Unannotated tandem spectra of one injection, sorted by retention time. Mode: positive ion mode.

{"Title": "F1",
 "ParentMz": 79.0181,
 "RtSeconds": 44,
 "Mz": [56.9653, 58.5051, 63.9982, 67.5102, 74.9755, 76.5154, 79.0218],
 "y": [100, 4, 2, 32, 1, 41, 1]}

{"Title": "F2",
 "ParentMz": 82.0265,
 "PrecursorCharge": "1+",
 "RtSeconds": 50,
 "Mz": [56.9653, 60.9581, 67.5103, 69.5071, 76.5154, 78.5120],
 "y": [100, 8, 28, 5, 50, 5]}

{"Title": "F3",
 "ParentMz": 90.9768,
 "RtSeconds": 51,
 "Mz": [56.9653, 72.0810, 72.9374, 74.9757, 79.0181, 88.0235],
 "y": [100, 4, 1, 1, 10, 9]}

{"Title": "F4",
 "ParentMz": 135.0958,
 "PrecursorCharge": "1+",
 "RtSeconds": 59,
 "Mz": [55.9349, 72.9374, 73.0651, 90.9481, 93.0740, 97.0079, 108.9585, 125.0026, 125.9614, 135.0958],
 "y": [17, 8, 3, 7, 100, 29, 3, 11, 3, 76]}

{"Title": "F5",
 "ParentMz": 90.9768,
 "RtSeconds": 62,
 "Mz": [56.9653, 68.0119, 72.9374, 74.9758, 77.0171, 79.0182, 88.0234],
 "y": [100, 2, 2, 2, 2, 8, 11]}

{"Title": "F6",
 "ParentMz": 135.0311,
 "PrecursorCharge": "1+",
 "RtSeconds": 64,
 "Mz": [55.9349, 56.9653, 72.9374, 78.9972, 90.9482, 93.0742, 97.0078, 107.9503, 125.0026, 125.9615],
 "y": [35, 11, 12, 10, 21, 23, 100, 8, 12, 11]}

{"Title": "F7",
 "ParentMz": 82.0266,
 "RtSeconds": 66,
 "Mz": [56.9654, 60.9582, 71.0297, 74.9755, 80.0346],
 "y": [100, 15, 3, 3, 3]}

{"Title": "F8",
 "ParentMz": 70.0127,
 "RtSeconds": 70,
 "Mz": [56.9652, 58.5050, 64.5839, 67.5102],
 "y": [100, 3, 1, 32]}

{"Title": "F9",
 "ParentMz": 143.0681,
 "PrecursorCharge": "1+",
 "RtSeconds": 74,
 "Mz": [56.9427, 72.9374, 84.9600, 90.9478, 102.9705, 113.9640, 116.9726, 120.9811, 131.9746, 143.0683],
 "y": [8, 15, 100, 8, 21, 18, 7, 10, 18, 15]}

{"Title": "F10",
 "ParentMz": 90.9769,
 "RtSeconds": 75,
 "Mz": [56.9653, 72.9374, 74.9758, 79.0181, 88.0233],
 "y": [100, 2, 2, 9, 13]}

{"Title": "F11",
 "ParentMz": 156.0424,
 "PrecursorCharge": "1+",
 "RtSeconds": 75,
 "Mz": [74.0967, 110.0715, 130.0632, 144.9666, 156.0423],
 "y": [12, 6, 17, 3, 100]}

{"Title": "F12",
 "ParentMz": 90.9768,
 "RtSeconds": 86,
 "Mz": [56.9652, 60.9582, 74.9757, 77.0170, 79.0182, 88.0234],
 "y": [100, 1, 2, 1, 9, 13]}

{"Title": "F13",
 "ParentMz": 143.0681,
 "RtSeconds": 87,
 "Mz": [56.9427, 72.9373, 84.9599, 90.9478, 102.9705, 113.9639, 116.9723, 120.9811, 131.9745, 143.0686],
 "y": [7, 11, 100, 7, 22, 17, 6, 11, 14, 5]}

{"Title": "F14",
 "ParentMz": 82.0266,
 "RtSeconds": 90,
 "Mz": [54.9635, 56.9653, 60.9582, 71.0294],
 "y": [2, 100, 19, 4]}

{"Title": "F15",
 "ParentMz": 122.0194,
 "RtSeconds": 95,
 "Mz": [56.9651, 79.0544, 84.9599, 85.9631, 86.9926, 97.0076, 102.9706, 105.0034, 122.0195],
 "y": [6, 12, 90, 3, 3, 25, 22, 6, 100]}

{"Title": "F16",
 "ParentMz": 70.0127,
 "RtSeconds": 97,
 "Mz": [54.2839, 56.9653, 58.5050, 64.6578, 67.5102],
 "y": [1, 100, 2, 2, 37]}

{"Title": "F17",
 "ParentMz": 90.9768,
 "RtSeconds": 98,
 "Mz": [56.9652, 60.9581, 72.9374, 74.9757, 77.0171, 79.0181, 88.0234],
 "y": [100, 2, 2, 2, 2, 11, 11]}

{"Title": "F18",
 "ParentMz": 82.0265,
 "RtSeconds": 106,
 "Mz": [56.9653, 60.9580, 67.5102, 68.5066, 69.5068, 70.5177, 71.0295, 74.6435, 76.5154, 78.5119],
 "y": [100, 13, 37, 2, 5, 2, 4, 2, 41, 4]}

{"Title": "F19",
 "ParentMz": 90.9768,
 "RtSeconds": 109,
 "Mz": [56.9653, 58.9613, 72.9374, 74.9756, 77.0173, 79.0182, 88.0234],
 "y": [100, 1, 2, 3, 2, 8, 11]}

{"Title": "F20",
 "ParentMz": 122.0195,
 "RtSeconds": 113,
 "Mz": [56.9652, 62.9294, 79.0546, 84.0451, 84.9600, 97.0080, 99.0034, 102.9708, 105.0037, 122.0196],
 "y": [8, 3, 4, 4, 100, 21, 3, 16, 3, 69]}

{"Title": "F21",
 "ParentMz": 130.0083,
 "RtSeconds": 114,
 "Mz": [56.9651, 84.0446, 84.9599, 85.0478, 88.9528, 97.0078, 102.9706, 120.0236, 120.9809, 125.9612],
 "y": [2, 100, 18, 3, 2, 8, 4, 2, 2, 3]}

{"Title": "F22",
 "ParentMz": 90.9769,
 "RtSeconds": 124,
 "Mz": [56.9652, 60.9581, 72.9374, 74.9757, 77.0173, 79.0181, 88.0234],
 "y": [100, 2, 2, 2, 2, 7, 13]}

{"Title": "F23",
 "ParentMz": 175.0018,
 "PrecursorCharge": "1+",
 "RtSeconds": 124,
 "Mz": [72.0811, 84.9600, 88.0216, 97.0079, 125.0028, 130.0320, 155.9743, 158.0020],
 "y": [28, 21, 52, 22, 100, 26, 16, 16]}

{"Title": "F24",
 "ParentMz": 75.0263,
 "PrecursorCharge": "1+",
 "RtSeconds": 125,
 "Mz": [53.4097, 56.9652, 57.0340, 57.0452, 58.0292, 62.9901, 72.9377, 75.0264],
 "y": [7, 47, 12, 11, 17, 100, 12, 55]}

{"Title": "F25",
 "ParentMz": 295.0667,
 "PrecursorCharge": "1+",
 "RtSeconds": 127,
 "Mz": [90.9769, 93.9093, 98.0407, 158.9642, 159.0282, 267.8834, 271.7015, 285.8943],
 "y": [39, 5, 5, 11, 100, 10, 7, 7]}

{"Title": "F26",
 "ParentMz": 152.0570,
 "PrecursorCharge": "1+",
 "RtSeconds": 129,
 "Mz": [52.0072, 84.9601, 88.0874, 97.0079, 106.9922, 125.0028, 152.0572],
 "y": [4, 4, 5, 74, 6, 53, 100]}

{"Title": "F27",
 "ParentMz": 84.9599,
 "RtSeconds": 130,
 "Mz": [56.9653, 71.9523, 74.9755, 84.9599],
 "y": [100, 7, 1, 56]}

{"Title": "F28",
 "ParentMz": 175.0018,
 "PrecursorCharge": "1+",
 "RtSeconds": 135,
 "Mz": [72.0808, 84.9595, 88.0217, 97.0073, 106.9920, 125.0027, 130.0323, 151.9385, 158.0021, 164.9139],
 "y": [15, 10, 13, 9, 20, 100, 16, 15, 12, 10]}

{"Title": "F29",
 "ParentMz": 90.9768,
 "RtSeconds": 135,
 "Mz": [56.9652, 60.9580, 68.0120, 72.9374, 74.9755, 79.0180, 88.0233],
 "y": [100, 2, 1, 2, 3, 10, 12]}

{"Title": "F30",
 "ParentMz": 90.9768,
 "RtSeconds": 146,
 "Mz": [56.9653, 60.9581, 72.9375, 74.9756, 77.0172, 79.0181, 88.0233],
 "y": [100, 2, 2, 2, 1, 10, 12]}

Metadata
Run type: pooled QC
Method: positive mode, data-dependent MS2, Q Exactive
Study: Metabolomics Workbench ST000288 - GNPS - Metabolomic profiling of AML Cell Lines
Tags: Metabolomics Workbench, ST000288, In vitro study
